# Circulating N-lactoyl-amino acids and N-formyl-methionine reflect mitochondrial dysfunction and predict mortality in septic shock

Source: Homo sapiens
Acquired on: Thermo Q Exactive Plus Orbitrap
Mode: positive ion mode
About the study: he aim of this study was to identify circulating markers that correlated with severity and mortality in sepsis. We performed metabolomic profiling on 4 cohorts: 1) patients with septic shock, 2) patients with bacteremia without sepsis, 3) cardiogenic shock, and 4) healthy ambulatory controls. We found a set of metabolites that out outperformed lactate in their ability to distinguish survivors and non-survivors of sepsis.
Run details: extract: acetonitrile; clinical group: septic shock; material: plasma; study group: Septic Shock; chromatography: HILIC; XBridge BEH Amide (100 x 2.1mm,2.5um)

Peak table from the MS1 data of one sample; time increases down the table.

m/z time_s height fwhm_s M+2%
316.114 248 3.0e5 6 -
282.027 248 2.8e5 8 -
175.079 248 2.3e5 7 -
234.167 248 2.3e5 5 -
163.086 248 2.3e5 7 -
142.086 248 2.2e5 8 -
275.124 248 2.1e5 6 -
174.055 248 2.1e5 6 -
119.073 248 1.9e5 5 -
440.117 248 1.7e5 6 -
160.096 248 1.6e5 9 -
236.170 248 1.6e5 5 -
599.267 248 1.6e5 5 -
173.081 248 1.5e5 3 -
297.106 248 1.3e5 7 -
214.143 248 1.2e5 7 -
175.119 248 1.2e5 14 -
101.071 248 9.3e4 54 -
786.600 248 8.0e4 14 -
218.093 248 6.7e4 9 -
296.149 250 1.2e6 6 -
210.073 250 1.1e6 5 -
281.113 250 1.0e6 5 -
303.095 250 9.1e5 5 -
555.241 250 6.2e5 3 -
85.028 250 5.2e5 6 -
583.293 250 4.8e5 5 -
646.415 250 3.2e5 6 -
86.060 250 2.8e5 5 -
261.094 250 2.7e5 7 -
233.152 250 2.2e5 5 -
337.142 250 2.1e5 14 -
338.095 250 1.7e5 7 -
204.042 250 1.6e5 8 -
312.116 250 1.6e5 6 -
170.092 250 1.6e5 12 -
513.299 250 1.4e5 9 -
110.071 250 9.4e4 25 -
74.023 250 9.4e4 10 -
162.076 251 1.2e6 5 -
184.058 251 6.4e5 5 -
473.259 251 5.5e5 5 -
120.066 251 4.8e5 6 -
80.050 251 4.2e5 33 -
531.312 251 3.0e5 6 -
116.071 251 2.6e5 6 -
103.036 251 1.8e5 7 -
430.161 251 1.7e5 31 -
260.075 251 1.5e5 6 -
455.069 251 1.4e5 7 -
651.371 251 1.3e5 6 -
226.024 251 1.2e5 15 -
154.061 251 1.2e5 8 -
138.013 251 8.0e4 10 -
246.108 252 6.2e5 7 -
103.039 252 5.1e5 6 -
474.291 252 4.7e5 5 -
487.286 252 4.7e5 5 -
473.197 252 4.3e5 5 -
268.009 252 2.3e5 7 -
111.563 252 1.9e5 5 -
326.146 252 1.8e5 7 -
135.003 252 1.6e5 10 -
380.256 252 1.2e5 22 -
322.137 253 6.8e5 5 -
430.265 253 6.3e5 6 -
89.060 253 4.5e5 13 -
89.058 253 2.7e5 7 -
100.557 253 2.3e5 6 -
560.328 253 1.3e5 6 -
82.945 253 1.2e5 11 -
223.021 253 1.2e5 7 -
363.126 253 1.1e5 5 -
228.232 253 6.5e4 15 -
103.039 254 8.1e5 12 -
443.260 254 7.4e5 6 -
173.129 254 5.4e5 7 -
516.301 254 5.4e5 5 -
429.170 254 4.8e5 5 -
80.948 254 2.6e5 25 -
158.093 254 2.2e5 9 -
89.550 254 1.9e5 5 -
289.070 254 1.4e5 8 -
323.170 254 1.2e5 5 -
399.234 255 1.2e6 6 -
190.107 255 1.0e6 5 -
386.238 255 6.7e5 7 -
472.275 255 5.2e5 5 -
413.155 255 3.8e5 5 -
104.071 255 3.5e5 12 -
385.144 255 3.1e5 5 -
87.094 255 3.0e5 5 -
248.043 255 2.6e5 7 -
87.045 255 1.6e5 8 -
234.025 255 1.6e5 6 -
329.142 255 1.2e5 3 -
75.031 255 1.1e5 5 -
250.038 255 1.1e5 7 -
384.203 255 8.1e4 7 -
159.076 255 6.0e4 9 -
